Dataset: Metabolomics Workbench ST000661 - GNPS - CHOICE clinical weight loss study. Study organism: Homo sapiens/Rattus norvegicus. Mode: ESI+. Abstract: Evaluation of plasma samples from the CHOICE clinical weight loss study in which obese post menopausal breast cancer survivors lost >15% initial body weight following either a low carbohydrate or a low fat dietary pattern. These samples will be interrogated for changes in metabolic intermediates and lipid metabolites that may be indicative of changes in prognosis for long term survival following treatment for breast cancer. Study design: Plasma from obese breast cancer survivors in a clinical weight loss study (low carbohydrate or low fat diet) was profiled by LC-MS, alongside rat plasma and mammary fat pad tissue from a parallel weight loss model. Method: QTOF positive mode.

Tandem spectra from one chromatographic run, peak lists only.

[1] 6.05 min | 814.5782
mz,intensity
125.000,10
166.063,4
184.073,56
184.855,4
478.324,5
496.337,9
550.331,6
623.501,6
806.565,71
812.006,3
814.572,100

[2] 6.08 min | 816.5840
mz,intensity
184.074,20
757.478,1
758.570,3
806.566,5
807.572,11
808.578,9
809.575,4
816.584,100

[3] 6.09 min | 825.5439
mz,intensity
184.073,1
367.194,1
419.257,1
478.261,1
478.329,11
514.280,1
550.331,10
550.392,1
623.503,6
661.424,2
697.427,2
712.259,2
785.431,1
785.453,1
806.574,1
808.588,1
822.904,1
825.545,100

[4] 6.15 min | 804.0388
mz,intensity
86.100,15
184.074,70
185.078,7
621.483,20
732.614,5
745.473,35
782.566,71
783.572,100
784.575,38
801.995,5
804.050,38

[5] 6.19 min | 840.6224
mz,intensity
184.073,17
782.567,100
840.620,13

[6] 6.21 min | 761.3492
mz,intensity
184.074,100
185.077,31
186.078,22

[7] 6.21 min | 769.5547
mz,intensity
184.074,100
185.076,23
186.080,9
502.341,13
628.537,29
721.452,8
721.475,8
758.565,57
758.614,8
769.552,65

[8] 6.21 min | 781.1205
mz,intensity
146.982,24
184.072,60
185.073,6
575.496,31
597.492,100
597.523,7
721.447,6
721.479,74
722.466,20
759.562,8

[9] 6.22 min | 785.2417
mz,intensity
125.000,5
184.073,100
185.076,27
186.078,12
502.327,4
783.570,6

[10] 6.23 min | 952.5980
mz,intensity
184.073,15
758.567,100
952.600,23

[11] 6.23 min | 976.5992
mz,intensity
184.073,12
782.567,100
976.596,21

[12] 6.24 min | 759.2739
mz,intensity
125.001,6
184.074,100
185.077,8

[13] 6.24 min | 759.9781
mz,intensity
125.001,5
184.075,100
185.077,17

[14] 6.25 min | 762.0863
mz,intensity
125.002,9
184.074,100
185.076,40
186.078,20
759.566,7
759.592,5
760.554,8
760.577,6

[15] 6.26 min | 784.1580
mz,intensity
125.002,6
184.074,100
185.077,18

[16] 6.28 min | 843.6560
mz,intensity
184.074,42
660.501,8
784.495,4
784.573,11
785.585,100
843.653,72

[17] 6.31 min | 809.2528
mz,intensity
125.001,7
184.074,100
185.077,6

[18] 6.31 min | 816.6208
mz,intensity
184.074,22
758.570,100

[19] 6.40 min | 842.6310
mz,intensity
184.073,16
659.500,9
783.489,11
784.583,100
842.630,22

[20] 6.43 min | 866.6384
mz,intensity
184.074,14
808.583,100
866.636,12

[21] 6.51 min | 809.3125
mz,intensity
125.000,5
184.074,100
185.077,10
807.013,5

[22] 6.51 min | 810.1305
mz,intensity
124.999,6
184.074,100
185.076,15
616.173,6

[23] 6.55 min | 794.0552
mz,intensity
125.002,6
184.074,100
185.076,13
735.569,52
756.549,7

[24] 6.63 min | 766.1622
mz,intensity
125.002,10
184.073,100
185.076,34
186.079,15
480.335,4
579.525,12
580.530,64
581.549,14
581.594,5
625.520,50
762.580,5
762.592,12

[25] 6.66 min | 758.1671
mz,intensity
125.001,7
184.074,100
739.602,4

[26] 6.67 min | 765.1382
mz,intensity
125.000,6
184.074,100
185.078,34
579.536,56
579.570,6
580.535,11
761.584,32
761.624,6
761.652,6

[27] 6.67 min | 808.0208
mz,intensity
125.001,4
184.074,100
185.076,6
789.640,5
805.039,7

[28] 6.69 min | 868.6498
mz,intensity
125.001,10
184.073,49
506.354,4
524.370,10
651.535,4
808.577,5
810.595,52
834.595,100
868.647,5

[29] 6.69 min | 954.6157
mz,intensity
184.074,13
760.584,100
954.618,17

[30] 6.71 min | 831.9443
mz,intensity
184.073,100
185.076,9
648.569,18
794.625,16
810.605,95
811.607,82

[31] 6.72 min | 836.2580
mz,intensity
125.001,6
184.074,100
185.077,17
832.946,5

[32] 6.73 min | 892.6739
mz,intensity
184.074,12
834.600,100

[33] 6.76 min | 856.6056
mz,intensity
184.075,47
185.077,9
673.510,100
797.510,86
797.572,8
811.552,10
811.614,6
835.609,22

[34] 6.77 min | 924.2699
mz,intensity
147.066,3
223.062,3
267.001,6
281.052,13
297.080,3
341.018,13
355.069,37
371.103,18
371.120,5
415.044,3
429.086,25
445.115,11
503.106,5
577.134,5
667.191,3
889.223,19
924.270,100

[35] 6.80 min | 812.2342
mz,intensity
125.000,6
184.074,100
185.076,15

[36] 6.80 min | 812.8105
mz,intensity
125.001,9
184.074,100
185.076,51
186.078,27
810.030,18

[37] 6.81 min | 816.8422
mz,intensity
125.001,19
166.064,6
184.074,100
185.076,61
186.077,49
187.080,8
341.300,5
473.263,6
525.379,4
526.322,8
526.396,5
627.543,5
631.552,7
633.541,23
757.541,9
812.608,91
814.013,7

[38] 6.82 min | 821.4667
mz,intensity
184.072,100
185.077,12
526.325,26
526.338,9
649.518,7
650.505,10
810.594,60
810.631,11
811.594,24
811.638,7
812.601,77
812.629,48
813.585,17
813.613,70
814.614,7

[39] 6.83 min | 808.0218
mz,intensity
184.073,100
185.077,11
786.596,70
787.598,59
788.582,11

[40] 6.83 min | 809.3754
mz,intensity
184.074,100
185.076,9
604.535,9
625.515,9
626.514,8
749.503,10
750.510,21
786.594,5
786.624,4
787.586,4
788.619,5

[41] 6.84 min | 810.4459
mz,intensity
125.001,7
184.074,100
808.027,14

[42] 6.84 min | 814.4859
mz,intensity
125.000,6
184.073,100
185.077,35
186.078,28
187.082,5
812.022,5

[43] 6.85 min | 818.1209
mz,intensity
186.077,17
343.216,9
502.328,75
502.355,6
503.329,17
506.355,88
506.380,6
526.254,17
526.333,100
527.332,46
603.531,18
603.555,18
627.526,25
664.272,26
669.300,6
675.934,80
675.984,19

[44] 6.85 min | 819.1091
mz,intensity
184.073,25
502.328,10
676.443,4
810.596,100

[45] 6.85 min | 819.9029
mz,intensity
184.072,54
185.075,7
810.600,100
810.660,6
811.602,97

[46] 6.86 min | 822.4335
mz,intensity
184.073,100
185.080,7
506.360,9
526.318,15
526.340,18
527.330,4
649.510,6
650.525,15
773.489,6
810.597,49
811.596,58
820.022,14
820.752,11

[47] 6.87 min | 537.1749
mz,intensity
73.051,5
147.066,25
148.067,10
221.085,7
222.086,6
223.061,4
224.067,6
281.051,89
282.052,100
300.066,4
326.964,11
327.965,16
341.020,7
342.021,10
415.037,12
416.041,37
504.109,68
520.140,47

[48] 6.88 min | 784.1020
mz,intensity
184.075,100
185.075,10

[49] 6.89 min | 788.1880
mz,intensity
125.001,5
184.074,100
185.077,19

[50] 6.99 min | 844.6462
mz,intensity
184.073,16
786.599,100

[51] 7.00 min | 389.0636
mz,intensity
116.969,31
134.979,4
195.036,100
371.055,15
389.065,5

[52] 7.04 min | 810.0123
mz,intensity
125.001,12
184.073,100
616.187,9

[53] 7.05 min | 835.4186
mz,intensity
184.074,100
185.078,8
652.538,11
776.519,6
776.546,7
814.628,5
824.632,7

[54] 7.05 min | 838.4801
mz,intensity
184.074,100
185.077,26
186.078,8
835.963,6

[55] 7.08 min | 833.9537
mz,intensity
125.002,12
184.074,100
510.360,5
650.519,13
762.604,36
774.506,10

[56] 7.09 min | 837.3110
mz,intensity
125.001,7
184.073,100
185.076,6

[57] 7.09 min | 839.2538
mz,intensity
125.000,5
184.073,100
185.076,25
186.077,7
835.952,4
837.610,13

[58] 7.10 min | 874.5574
mz,intensity
184.075,18
575.508,8
601.524,10
653.541,6
675.527,54
689.635,7
691.502,17
799.525,18
799.544,11
815.497,100
858.595,19
871.799,8

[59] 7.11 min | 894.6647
mz,intensity
184.073,11
836.616,100
894.667,11

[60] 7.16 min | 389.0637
mz,intensity
116.969,39
134.980,5
195.036,100
371.055,18
389.066,7
